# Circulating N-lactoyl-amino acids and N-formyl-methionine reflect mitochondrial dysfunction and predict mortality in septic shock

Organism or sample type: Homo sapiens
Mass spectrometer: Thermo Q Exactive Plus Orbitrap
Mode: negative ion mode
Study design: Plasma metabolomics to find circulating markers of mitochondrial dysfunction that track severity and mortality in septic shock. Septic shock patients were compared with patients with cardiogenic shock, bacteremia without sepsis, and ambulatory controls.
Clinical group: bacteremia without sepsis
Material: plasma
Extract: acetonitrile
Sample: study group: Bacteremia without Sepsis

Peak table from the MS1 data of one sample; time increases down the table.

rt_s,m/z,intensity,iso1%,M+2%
93,429.301,3.5e5,-,-
93,595.495,3.3e5,47,-
93,90.734,2.8e5,-,-
93,591.464,2.6e5,48,-
93,814.561,2.3e5,43,-
93,155.071,2.2e5,-,-
93,147.118,2.2e5,-,-
93,171.012,2.1e5,-,-
93,108.046,1.7e5,-,-
93,827.595,1.5e5,46,-
93,517.390,1.5e5,-,-
93,443.317,1.5e5,-,-
93,802.561,1.1e5,-,-
93,257.212,1.1e5,-,-
93,236.079,1.0e5,-,-
93,130.931,9.7e4,-,-
93,433.333,9.4e4,-,-
93,178.051,9.1e4,-,-
93,181.124,9.0e4,-,-
93,227.165,8.3e4,-,-
93,471.348,7.9e4,-,-
93,589.448,6.3e4,-,-
93,521.421,5.6e4,-,-
94,245.082,6.5e5,18,-
94,119.035,3.9e5,-,-
94,425.255,1.8e5,-,-
94,247.073,1.6e5,-,-
94,84.009,1.5e5,-,-
94,135.056,1.2e5,-,-
94,419.317,8.6e4,-,-
94,519.406,8.5e4,-,-
94,285.125,7.1e4,-,-
94,491.375,6.6e4,-,-
94,90.958,6.5e4,-,-
94,285.207,5.2e4,-,-
95,455.248,3.2e5,21,-
95,279.614,2.9e5,-,-
95,173.072,2.6e5,-,-
95,387.185,2.0e5,-,-
95,167.035,1.9e5,-,-
95,315.254,1.8e5,-,-
95,790.562,1.8e5,-,-
95,86.025,1.6e5,-,-
95,194.046,1.3e5,-,-
95,227.997,1.2e5,-,-
95,302.176,1.1e5,-,-
95,313.239,9.0e4,-,-
95,489.359,8.2e4,-,-
95,122.025,8.0e4,-,-
95,463.344,6.2e4,-,-
97,202.051,6.0e5,-,-
97,184.053,4.7e5,-,-
97,155.108,4.6e5,-,-
97,151.040,4.6e5,-,-
97,211.134,4.5e5,-,-
97,199.076,4.1e5,-,-
97,183.103,4.1e5,-,-
97,857.519,4.1e5,-,-
97,537.416,4.0e5,-,-
97,507.273,4.0e5,-,-
97,201.150,3.7e5,-,-
97,861.550,3.7e5,-,-
97,253.145,3.1e5,-,-
97,833.519,3.0e5,-,-
97,217.087,3.0e5,-,-
97,128.035,2.8e5,-,-
97,209.118,2.6e5,-,-
97,787.597,2.4e5,39,30
97,202.064,2.3e5,-,-
97,430.296,2.3e5,-,-
97,189.096,2.1e5,-,-
97,199.134,2.0e5,-,-
97,496.274,1.6e5,-,-
97,141.071,1.5e5,-,-
97,82.954,1.2e5,-,-
97,267.091,1.0e5,-,-
97,197.049,1.0e5,-,-
97,217.062,1.0e5,-,-
97,181.087,9.9e4,-,-
97,327.218,9.7e4,-,-
97,134.061,9.5e4,-,-
97,535.400,8.1e4,-,-
97,120.046,6.3e4,-,-
97,445.190,5.6e4,-,-
97,219.077,4.9e4,-,-
98,182.046,6.2e5,-,-
98,759.566,5.8e5,50,-
98,173.118,3.2e5,-,-
98,207.103,6.0e4,-,-
98,295.807,5.7e4,-,-
99,134.895,5.4e5,-,-
99,85.030,2.7e5,-,-
99,519.223,1.8e5,27,-
99,132.868,1.5e5,-,-
99,423.239,1.3e5,-,-
99,439.374,1.2e5,-,-
99,886.617,7.8e4,-,-
99,888.631,4.2e4,-,-
100,159.103,6.3e5,-,-
100,211.059,4.3e5,10,-
100,92.035,2.8e5,-,-
100,177.040,2.1e5,-,-
100,281.101,2.0e5,-,-
100,263.129,1.7e5,-,-
100,247.083,7.7e4,-,-
100,538.351,7.5e4,-,-
100,128.072,7.1e4,-,-
100,819.554,6.8e4,62,-
100,197.082,5.9e4,-,-
100,122.025,5.4e4,-,-
100,99.045,5.2e4,-,-
100,227.033,5.0e4,-,-
100,171.020,4.4e4,-,-
100,172.040,2.8e4,-,-
100,94.030,2.6e4,-,-
101,211.096,4.6e5,-,-
101,208.077,1.9e5,-,-
101,626.346,1.8e5,43,-
101,114.936,9.6e4,-,-
101,652.420,8.7e4,-,-
101,329.649,7.6e4,-,-
101,628.362,7.1e4,-,-
101,600.285,6.9e4,-,-
101,153.868,3.1e4,-,-
101,223.097,2.3e4,-,-
102,254.623,6.4e5,35,-
102,565.363,5.1e5,27,-
102,563.347,4.7e5,32,-
102,585.331,3.2e5,26,-
102,583.337,1.2e5,-,-
102,585.353,9.2e4,-,-
102,584.357,8.1e4,-,-
102,650.404,8.0e4,-,-
102,299.639,6.3e4,-,-
102,135.895,6.1e4,-,-
102,604.326,5.9e4,-,-
102,528.310,5.4e4,-,-
102,134.866,5.4e4,-,-
102,425.123,3.7e4,-,-
104,561.331,6.0e5,28,-
104,449.255,4.6e5,23,-
104,526.295,2.1e5,26,-
104,568.362,1.6e5,-,-
104,581.321,1.5e5,-,-
104,512.250,8.6e4,-,-
104,436.283,6.4e4,-,-
104,564.331,4.5e4,-,-
104,102.038,3.9e4,-,-
104,132.900,3.2e4,-,-
105,480.309,6.9e5,20,-
105,73.030,5.7e5,-,-
105,557.321,5.5e5,32,6
105,648.389,9.2e4,34,-
105,409.236,7.9e4,-,-
105,504.309,7.0e4,-,-
105,161.913,5.9e4,-,-
105,566.385,4.7e4,-,-
105,636.349,4.1e4,-,-
105,398.124,3.8e4,-,-
105,191.056,2.9e4,-,-
106,624.388,4.7e5,32,9
106,552.331,2.9e5,32,-
106,540.330,1.9e5,36,-
106,502.294,6.2e4,-,-
106,256.628,5.8e4,-,-
106,162.940,4.0e4,-,-
106,84.029,3.4e4,-,-
106,122.033,2.6e4,-,-
106,150.002,2.6e4,-,-
107,478.294,3.9e5,26,-
107,512.269,1.4e5,38,-
107,214.033,9.4e4,-,-
107,328.162,8.8e4,-,-
107,869.675,7.9e4,-,-
107,134.865,7.0e4,-,-
107,540.366,6.2e4,-,-
107,535.315,5.9e4,-,-
107,426.213,5.4e4,-,-
107,871.690,4.3e4,48,-
108,129.092,4.3e5,-,-
108,142.095,1.1e5,-,-
108,129.066,6.0e4,-,-
108,138.020,3.9e4,-,-
108,843.659,3.6e4,-,-
108,164.018,3.6e4,-,-
108,196.942,2.3e4,-,-
108,215.994,2.2e4,-,-
108,110.000,2.1e4,-,-
108,790.616,2.0e4,-,-
110,452.278,4.0e5,25,-
110,885.549,2.3e5,-,-
110,394.056,1.7e5,15,-
110,216.033,1.4e5,-,-
110,87.006,3.6e4,-,-
110,461.368,3.4e4,-,-
110,203.997,3.1e4,-,-
110,169.018,2.9e4,-,-
110,747.567,2.9e4,-,-
110,169.834,2.6e4,-,-
110,158.989,2.6e4,-,-
